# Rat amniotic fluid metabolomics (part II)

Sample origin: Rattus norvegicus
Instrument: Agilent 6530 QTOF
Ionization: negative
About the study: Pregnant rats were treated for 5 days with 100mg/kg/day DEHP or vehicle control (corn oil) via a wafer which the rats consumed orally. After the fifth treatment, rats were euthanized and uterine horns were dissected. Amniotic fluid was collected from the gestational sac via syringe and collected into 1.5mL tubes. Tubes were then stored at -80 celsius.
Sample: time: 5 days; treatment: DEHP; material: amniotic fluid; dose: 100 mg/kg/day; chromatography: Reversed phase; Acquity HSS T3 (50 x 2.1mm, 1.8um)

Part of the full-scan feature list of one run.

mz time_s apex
146.937 961 1.3e3
178.971 962 1.5e3
230.955 962 1.1e3
238.931 963 9.9e2
170.942 965 1.0e3
117.929 966 1.0e3
119.908 968 1.1e3
187.874 969 9.6e2
280.167 970 1.2e3
269.840 970 1.0e3
304.213 970 3.2e3
300.904 970 1.1e3
290.197 970 1.0e3
201.889 971 1.2e3
267.848 971 1.1e3
207.931 972 1.6e3
152.979 973 1.3e3
131.945 973 1.1e3
267.160 974 1.7e3
221.842 976 1.2e3
134.865 978 1.9e3
235.924 979 1.4e3
267.850 979 1.1e3
178.973 980 1.4e3
224.061 981 9.4e2
267.116 981 3.1e3
173.927 982 1.1e3
309.169 984 4.0e3
316.946 984 1.0e3
255.824 985 1.3e3
279.866 987 1.1e3
94.925 987 9.3e2
217.863 987 1.2e3
255.822 988 1.5e3
221.946 988 3.2e3
134.890 988 1.3e3
368.889 988 9.8e2
178.969 991 1.4e3
239.904 992 1.0e3
134.892 993 1.3e3
267.849 993 9.3e2
232.915 993 2.1e3
300.902 994 1.1e3
229.145 994 1.4e3
215.869 997 1.7e3
219.847 1000 1.7e3
180.973 1001 3.7e3
279.866 1005 1.2e3
239.128 1006 1.9e3
134.891 1006 1.3e3
190.928 1008 1.8e3
281.865 1008 9.8e2
257.818 1009 1.3e3
146.938 1009 1.2e3
447.214 1010 1.1e3
440.887 1010 1.0e3
154.982 1010 9.9e2
230.955 1010 1.1e3
163.897 1011 1.4e3
221.843 1011 1.2e3
239.903 1012 1.0e3
224.062 1012 9.7e2
178.971 1013 1.4e3
146.935 1015 1.2e3
215.870 1016 1.7e3
230.957 1016 1.1e3
255.822 1017 1.5e3
134.891 1017 1.5e3
239.128 1018 2.7e3
267.848 1018 1.3e3
233.864 1018 1.1e3
378.917 1019 1.6e3
201.149 1019 1.5e3
146.935 1020 1.2e3
235.926 1021 9.6e2
136.862 1021 9.7e2
300.902 1023 1.2e3
170.942 1024 9.6e2
295.110 1024 1.7e3
215.165 1024 1.2e3
230.954 1027 1.1e3
146.940 1027 1.1e3
178.967 1028 1.3e3
211.918 1028 9.5e2
207.929 1030 1.2e3
233.862 1030 1.0e3
255.079 1032 2.4e3
528.294 1033 1.3e3
280.622 1034 9.8e2
178.967 1035 9.4e2
146.935 1036 1.2e3
221.842 1037 1.0e3
255.822 1038 1.5e3
257.819 1038 1.5e3
207.933 1038 1.2e3
256.191 1038 1.1e3
377.159 1039 1.9e3
420.248 1040 2.3e3
269.840 1040 9.7e2
154.987 1041 1.0e3
187.134 1042 1.5e3
265.854 1042 1.3e3
194.080 1043 1.5e3
233.861 1043 1.2e3
134.865 1043 2.0e3
217.865 1044 1.2e3
230.957 1045 1.0e3
211.919 1045 1.2e3
361.162 1046 9.5e2
446.904 1047 9.5e2
178.969 1048 1.2e3
327.135 1048 1.0e3
230.955 1049 1.0e3
113.989 1049 9.4e2
146.938 1049 1.3e3
235.924 1051 1.4e3
541.338 1052 1.5e3
531.310 1052 1.1e3
300.902 1052 1.2e3
233.860 1054 1.2e3
239.904 1054 1.0e3
170.870 1054 1.2e3
368.889 1056 9.7e2
309.170 1056 2.5e3
315.180 1056 1.1e3
221.841 1057 9.9e2
146.936 1058 1.4e3
417.224 1058 1.3e3
385.214 1058 1.1e3
233.863 1060 1.0e3
496.273 1060 1.2e3
178.968 1060 1.2e3
361.164 1061 1.9e3
257.819 1061 1.4e3
255.824 1063 1.1e3
440.888 1064 1.1e3
129.974 1064 1.0e3
498.289 1065 3.6e3
207.929 1065 1.4e3
238.931 1065 1.1e3
288.619 1067 1.0e3
281.862 1067 9.6e2
372.901 1068 1.6e3
207.933 1070 1.3e3
235.923 1070 1.1e3
134.865 1071 2.3e3
221.844 1071 1.1e3
239.904 1075 9.3e2
207.930 1075 1.2e3
293.176 1077 2.1e3
215.164 1077 1.5e3
238.933 1077 1.1e3
257.819 1078 1.4e3
152.979 1078 1.4e3
136.892 1078 9.5e2
525.343 1079 1.8e3
243.160 1080 2.2e3
154.987 1080 1.1e3
187.874 1081 1.0e3
146.934 1082 1.2e3
309.172 1083 1.3e3
279.866 1084 1.3e3
178.968 1084 1.2e3
267.849 1085 1.2e3
269.839 1085 1.1e3
239.901 1087 9.5e2
207.929 1088 1.2e3
129.972 1088 9.7e2
235.923 1089 9.8e2
263.165 1090 1.0e3
154.989 1091 1.3e3
279.869 1091 1.1e3
207.932 1091 1.3e3
224.063 1093 9.5e2
531.309 1093 2.8e3
300.902 1093 1.2e3
541.337 1094 5.1e3
211.918 1097 9.8e2
265.853 1097 1.3e3
682.151 1098 1.2e3
146.938 1098 1.2e3
136.895 1098 1.0e3
134.891 1099 1.8e3
230.955 1100 9.3e2
631.242 1103 1.3e3
201.887 1104 1.1e3
146.934 1104 1.1e3
306.918 1105 1.1e3
280.622 1106 1.3e3
178.967 1107 1.0e3
281.863 1109 1.0e3
207.930 1111 1.2e3
515.287 1111 4.0e3
582.271 1111 1.4e3
215.164 1112 1.7e3
516.285 1113 1.6e3
235.924 1113 9.7e2
233.862 1114 1.3e3
270.207 1114 3.6e3
279.863 1114 1.3e3
